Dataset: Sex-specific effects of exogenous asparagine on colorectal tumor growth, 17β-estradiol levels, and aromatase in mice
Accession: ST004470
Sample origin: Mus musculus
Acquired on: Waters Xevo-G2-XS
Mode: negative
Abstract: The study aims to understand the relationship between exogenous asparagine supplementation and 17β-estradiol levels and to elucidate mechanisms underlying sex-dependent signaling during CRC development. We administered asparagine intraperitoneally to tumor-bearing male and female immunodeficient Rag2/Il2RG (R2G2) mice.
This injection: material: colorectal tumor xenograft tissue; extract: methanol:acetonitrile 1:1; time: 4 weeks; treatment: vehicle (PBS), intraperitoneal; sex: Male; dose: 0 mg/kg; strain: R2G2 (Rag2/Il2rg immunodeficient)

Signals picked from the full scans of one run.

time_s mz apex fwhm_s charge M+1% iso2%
170 838.667 2.4e3 10 - - -
170 659.996 1.7e3 8 - - -
170 1053.010 1.6e3 8 - - -
170 697.323 1.6e3 5 - - -
170 462.988 1.5e3 10 - - -
170 1103.018 1.4e3 6 - - -
170 946.506 1.4e3 7 2 129 -
170 730.668 1.3e3 8 3 68 -
170 623.329 1.2e3 9 - - -
170 998.012 1.2e3 11 - - -
170 253.215 1.2e3 4 - - -
170 197.971 1.1e3 9 - - -
170 766.005 1.1e3 8 - - -
170 1184.522 1.0e3 8 1 102 -
170 479.988 9.6e2 5 - - -
170 979.679 9.4e2 10 - - -
170 817.594 9.0e2 3 - - -
170 821.624 3.8e3 9 1 49 -
170 871.342 1.9e3 9 1 43 -
170 1051.012 1.7e3 8 - - -
170 1107.014 1.6e3 5 1 55 -
170 1011.262 1.5e3 7 2 83 -
170 731.331 1.3e3 5 - - -
170 480.654 1.0e3 7 - - -
170 1091.768 1.0e3 7 2 89 -
170 1012.752 1.0e3 3 2 102 -
170 767.999 9.7e2 7 - - -
170 874.338 9.7e2 8 - - -
170 1012.011 9.5e2 3 - - -
170 784.007 9.0e2 6 - - -
170 167.045 6.3e3 2 - - -
170 195.974 2.2e3 8 - - -
170 870.676 1.9e3 9 - - -
170 945.514 1.7e3 4 - - -
170 409.985 1.2e3 9 - - -
170 837.499 1.2e3 9 - - -
170 1194.017 1.1e3 3 - - -
170 432.285 1.1e3 3 - - -
170 732.660 1.0e3 10 - - -
170 330.480 1.0e3 10 - - -
170 1035.008 9.9e2 3 - - -
170 639.666 9.7e2 9 - - -
170 1023.511 9.0e2 7 - - -
171 944.010 3.5e3 9 - - -
171 838.003 3.5e3 9 - - -
171 694.665 3.4e3 7 - - -
171 694.000 3.0e3 9 - - -
171 979.344 2.7e3 9 - - -
171 696.660 2.6e3 9 - - -
171 836.007 2.6e3 5 1 76 -
171 251.076 2.5e3 7 - - -
171 793.591 1.9e3 3 - - -
171 945.505 1.9e3 7 2 170 -
171 982.675 1.8e3 10 - - -
171 140.974 1.7e3 8 - - -
171 661.526 1.7e3 2 - - -
171 927.007 1.6e3 9 - - -
171 943.511 1.6e3 8 - - -
171 623.996 1.5e3 6 - - -
171 927.672 1.5e3 3 - - -
171 657.999 1.5e3 9 - - -
171 791.580 1.4e3 4 - - -
171 1078.511 1.4e3 7 2 100 -
171 946.680 1.3e3 4 - - -
171 1105.518 1.3e3 8 1 101 72
171 771.637 1.2e3 17 - - -
171 1065.266 1.2e3 7 2 83 -
171 1024.515 1.2e3 8 2 80 -
171 1185.022 1.2e3 4 1 93 -
171 329.481 1.1e3 10 - - -
171 1011.757 1.1e3 1 2 116 -
171 1050.524 1.1e3 4 - - -
171 621.999 1.1e3 5 - - -
171 661.990 1.1e3 3 - - -
171 947.338 1.0e3 10 - - -
171 606.325 1.0e3 8 - - -
171 1103.521 1.0e3 7 2 129 -
171 944.264 1.0e3 2 - - -
171 972.014 9.9e2 2 2 115 -
171 1186.518 9.3e2 7 1 84 -
171 1076.020 9.3e2 2 - - -
171 1063.761 9.2e2 4 - - -
171 695.331 3.5e3 9 - - -
171 695.997 3.4e3 9 - - -
171 711.518 2.7e3 3 1 48 -
171 836.672 2.3e3 10 3 86 -
171 942.011 2.1e3 8 1 95 -
171 885.542 2.0e3 2 - - -
171 1054.009 1.8e3 10 1 49 -
171 1050.682 1.8e3 9 - - -
171 784.998 1.7e3 10 - - -
171 676.328 1.7e3 3 - - -
171 142.971 1.6e3 9 - - -
171 642.328 1.3e3 9 - - -
171 873.669 1.3e3 3 - - -
171 983.344 1.3e3 10 - - -
171 908.668 1.2e3 2 - - -
171 1078.522 1.2e3 2 2 111 -
171 642.994 1.2e3 7 - - -
171 354.984 1.2e3 10 - - -
